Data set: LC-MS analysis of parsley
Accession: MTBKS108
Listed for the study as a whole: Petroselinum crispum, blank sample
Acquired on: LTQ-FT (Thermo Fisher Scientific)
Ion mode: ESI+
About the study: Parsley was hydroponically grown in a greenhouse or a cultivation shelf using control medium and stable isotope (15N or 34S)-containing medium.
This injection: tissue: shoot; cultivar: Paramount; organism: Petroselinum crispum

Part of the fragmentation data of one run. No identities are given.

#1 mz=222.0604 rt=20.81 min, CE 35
mz,height
104.9178,0.034
112.9314,0.853
122.9788,0.164
130.0674,0.053
130.9406,0.030
136.8999,0.028
142.9452,0.128
149.1174,0.021
151.9840,0.546
161.0558,0.028
165.0372,0.031
168.9798,0.910
175.0777,0.291
176.1318,0.098
177.2139,0.030
179.0800,0.032
180.1714,0.021
180.9957,0.080
185.0758,0.206
193.1625,0.063
194.1037,0.032
203.0415,0.431
204.0251,1.000

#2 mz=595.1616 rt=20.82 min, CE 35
mz,height
183.0783,0.603
188.9888,0.021
247.3126,0.022
358.8372,0.097
377.1499,0.124
380.8384,0.041
394.8312,0.335
403.0302,0.028
413.0906,1.000
418.9614,0.036
533.1614,0.027
576.9500,0.033

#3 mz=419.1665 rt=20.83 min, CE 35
mz,height
136.9596,0.055
165.0528,0.163
183.0662,1.000
358.9081,0.108
374.9521,0.024
390.9767,0.132
403.0135,0.120

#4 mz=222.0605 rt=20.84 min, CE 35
mz,height
112.8909,0.664
122.8706,0.048
129.9225,0.061
142.9807,0.110
145.0947,0.022
152.0407,0.247
168.9651,0.627
175.1468,0.069
176.0583,0.067
180.9665,0.024
184.8605,0.055
194.1785,0.042
204.1330,0.998
204.9458,1.000

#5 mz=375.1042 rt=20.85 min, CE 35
mz,height
121.0382,0.029
131.1202,0.026
136.9977,0.038
151.0019,0.029
165.0810,0.188
171.1136,0.024
183.1048,1.000
210.9756,0.031
213.1504,0.790
215.2668,0.024
236.9367,0.038
241.0345,0.064
244.8900,0.129
253.0767,0.085
257.0632,0.088
271.2662,0.174
291.1140,0.026
295.0186,0.058
297.1939,0.026
301.8195,0.065
315.2165,0.050
328.7286,0.088
339.0559,0.085
345.0673,0.057
347.0598,0.072
356.3223,0.150
357.1075,0.600

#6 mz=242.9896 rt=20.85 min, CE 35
mz,height
85.0411,0.179
126.9677,0.046
129.0742,0.221
145.1435,0.134
151.1277,0.032
153.0279,0.053
156.9892,0.035
167.0657,0.036
168.9071,0.072
171.1291,0.040
177.0923,0.024
181.0577,0.062
182.9648,0.094
183.9753,0.024
197.0945,1.000
199.0473,0.044
200.1759,0.056
201.1380,0.105
201.8697,0.905
206.0570,0.038
206.9900,0.048
213.0401,0.045
215.1263,0.130
220.0229,0.047
224.1960,0.187
225.0429,0.514
226.0233,0.025
233.2662,0.024

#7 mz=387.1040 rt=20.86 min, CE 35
mz,height
136.9898,0.042
138.0456,0.047
164.8946,0.092
166.0094,0.158
182.9390,0.719
184.0006,1.000
371.1590,0.024

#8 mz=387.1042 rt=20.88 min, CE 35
mz,height
119.0155,0.034
137.0541,0.046
138.0510,0.045
147.0663,0.036
147.9554,0.025
164.9847,0.114
165.9564,0.121
182.9720,0.839
184.0832,1.000

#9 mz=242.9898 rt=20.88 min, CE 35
mz,height
84.9783,0.126
99.0580,0.028
129.0445,0.186
145.0587,0.095
159.1214,0.023
167.1539,0.041
179.0757,0.023
182.9728,0.094
195.0864,0.021
196.0146,0.027
197.1454,0.788
198.0999,0.021
201.9223,1.000
207.0049,0.038
212.9754,0.027
214.9820,0.088
219.1783,0.035
219.9522,0.069
224.0774,0.121
225.0905,0.412

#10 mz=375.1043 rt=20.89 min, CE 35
mz,height
136.9189,0.058
164.9672,0.132
183.0111,1.000
195.0572,0.045
213.0313,0.363
243.2667,0.025
245.1176,0.042
251.2921,0.025
253.0324,0.021
275.0852,0.021
294.9773,0.022
312.3770,0.074
313.0878,0.030
314.7067,0.039
317.2453,0.027
329.3090,0.109
331.1228,0.046
338.9828,0.045
357.2638,0.303
365.6773,0.051

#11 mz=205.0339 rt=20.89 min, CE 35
mz,height
59.9868,0.040
84.9882,0.036
97.0488,0.031
113.9433,0.043
121.0595,0.028
126.0043,0.037
126.8472,0.064
135.1077,0.027
137.9360,0.027
139.1448,0.036
140.8575,0.025
144.9450,0.203
147.0190,0.038
149.1573,0.055
150.9547,0.044
159.0206,0.194
161.0823,0.071
162.0500,0.040
163.1059,0.069
164.0128,0.046
167.9086,0.062
168.9883,0.128
172.8942,0.056
176.9824,0.161
182.0408,0.037
187.0773,1.000
188.0948,0.058
189.1365,0.029

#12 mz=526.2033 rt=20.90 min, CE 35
mz,height
164.8888,0.035
182.9997,1.000
184.1168,0.316
235.1230,0.063
272.0363,0.021
288.0818,0.023
321.2836,0.026
333.9999,0.097
346.1419,0.051
364.0171,0.096
404.1788,0.061
408.0978,0.047
479.4396,0.059
487.9825,0.026
507.6033,0.085
508.7960,0.064

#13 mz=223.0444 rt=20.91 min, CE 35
mz,height
112.9960,0.086
114.0248,0.097
123.0131,0.023
152.0540,0.101
163.0508,0.042
169.1794,0.063
170.0239,0.091
177.0679,0.384
181.8210,0.026
186.8380,0.751
187.8693,1.000
193.1562,0.021
195.0034,0.114
204.8899,0.407
205.9033,0.142
207.0275,0.813
209.0913,0.080

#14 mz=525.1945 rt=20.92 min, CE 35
mz,height
164.8671,0.113
165.9181,0.211
183.0908,0.857
184.0560,1.000
243.1752,0.030
315.8606,0.065
333.9060,0.113
344.9341,0.082
404.3448,0.060
420.2037,0.059
424.3081,0.051
433.1244,0.068
438.8298,0.045
459.8719,0.093
481.3752,0.036
490.2395,0.063
490.8734,0.089
507.8141,0.042
508.7756,0.087

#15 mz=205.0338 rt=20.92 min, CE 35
mz,height
59.9662,0.038
61.0650,0.025
96.9885,0.063
99.0594,0.053
107.0838,0.022
113.9304,0.037
114.8387,0.062
118.9661,0.029
121.0806,0.036
126.0191,0.049
127.1140,0.082
132.8489,0.090
135.1013,0.073
138.9104,0.063
141.1380,0.038
144.9587,0.212
149.0037,0.072
159.0225,0.233
161.0640,0.037
162.9920,0.098
169.0043,0.171
175.0514,0.033
176.1776,0.024
177.0404,0.185
181.8737,0.066
187.0774,1.000
189.0437,0.068
202.8584,0.027

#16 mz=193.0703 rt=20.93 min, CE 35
mz,height
86.9855,0.020
118.9117,0.023
128.9835,0.041
137.0969,0.036
146.9684,0.907
149.1264,0.046
151.1379,0.027
157.0144,0.254
163.1206,0.072
164.9641,0.142
174.8932,1.000

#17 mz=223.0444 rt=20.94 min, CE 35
mz,height
113.0386,0.066
114.0290,0.046
152.0327,0.081
153.0729,0.026
162.8709,0.060
164.9309,0.021
168.9654,0.053
170.0359,0.120
177.0782,0.372
181.1138,0.039
186.8086,0.668
187.8524,1.000
193.0263,0.038
195.0670,0.047
204.9523,0.372
205.8819,0.183
207.0455,0.808
209.0958,0.058

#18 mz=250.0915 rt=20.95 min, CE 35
mz,height
101.0330,0.060
116.0258,0.051
116.8700,0.059
118.0557,0.054
121.1098,0.054
122.8708,0.197
134.8253,0.052
136.1409,0.274
151.9786,0.459
154.0084,0.156
168.0212,0.089
172.9696,0.266
174.0904,0.255
178.1032,0.030
179.8901,0.370
186.1707,0.206
190.1288,0.084
194.0516,0.080
204.0427,0.332
214.1760,0.056
220.2162,0.112
222.1729,0.046
232.0922,1.000
232.9783,0.159
243.9261,0.126

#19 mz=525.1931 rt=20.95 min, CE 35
mz,height
165.0352,0.276
177.1223,0.111
181.0499,0.119
182.9700,1.000
184.0986,0.834
333.3730,0.120
334.0839,0.206
352.0682,0.102
363.8583,0.128
384.0458,0.111
482.2888,0.111
507.9330,0.372

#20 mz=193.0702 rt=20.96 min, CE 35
mz,height
128.9952,0.050
146.9143,0.580
149.0593,0.023
151.0962,0.021
156.9638,0.200
163.0769,0.044
164.7951,0.120
174.9453,1.000

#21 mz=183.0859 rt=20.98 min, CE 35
mz,height
129.0264,0.023
137.0669,0.202
147.0213,0.100
164.9529,1.000

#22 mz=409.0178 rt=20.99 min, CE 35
mz,height
274.8018,0.031
318.9657,0.115
347.0566,0.087
362.9574,0.074
372.9550,0.038
390.9921,1.000

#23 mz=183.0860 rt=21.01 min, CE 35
mz,height
136.9740,0.210
146.9657,0.118
164.9873,1.000

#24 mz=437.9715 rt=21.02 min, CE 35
mz,height
393.9384,1.000
419.1588,0.020
419.9835,0.028

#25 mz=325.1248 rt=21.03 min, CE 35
mz,height
133.0184,0.045
212.1436,0.035
268.1649,1.000
269.1547,0.209

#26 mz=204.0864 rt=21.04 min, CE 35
mz,height
59.9608,0.682
82.9438,0.077
83.9399,0.083
84.9763,0.267
97.0767,0.057
98.9424,0.050
110.1014,0.100
113.9490,0.743
116.1473,0.055
125.9777,0.547
137.8829,0.346
144.0790,0.359
144.9335,0.998
146.8926,0.100
147.9821,0.192
150.0157,0.224
155.8943,0.212
158.0568,0.119
159.8541,0.107
160.8900,0.060
162.0085,0.110
162.9981,0.061
167.9769,0.879
172.1997,0.567
181.2051,0.477
186.0948,1.000
186.9449,0.349
190.1266,0.114

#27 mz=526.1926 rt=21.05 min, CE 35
mz,height
183.1179,1.000
183.9923,0.503
352.1087,0.063
364.3253,0.186
428.0424,0.490
437.4191,0.039
447.0412,0.078
482.1410,0.122

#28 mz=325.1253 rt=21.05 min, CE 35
mz,height
133.0621,0.037
212.1453,0.035
268.1203,1.000
269.1060,0.227

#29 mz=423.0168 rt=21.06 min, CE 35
mz,height
165.0018,0.035
171.0250,0.272
183.0397,0.195
183.9784,0.057
261.0492,0.944
305.2467,0.026
317.0368,0.126
329.2177,0.023
360.9741,0.080
377.0081,0.035
379.1369,0.047
393.1697,0.033
404.9960,1.000

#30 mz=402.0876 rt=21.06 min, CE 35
mz,height
150.9206,0.170
164.9506,0.137
204.9918,0.339
237.2020,0.581
239.9532,0.815
246.2450,0.191
271.3075,0.114
273.8846,0.102
304.2908,0.179
312.0320,0.114
319.0755,0.557
338.8582,0.291
340.6684,1.000
356.8170,0.161
365.8540,0.517
373.2189,0.137
384.3051,0.321
393.2630,0.581
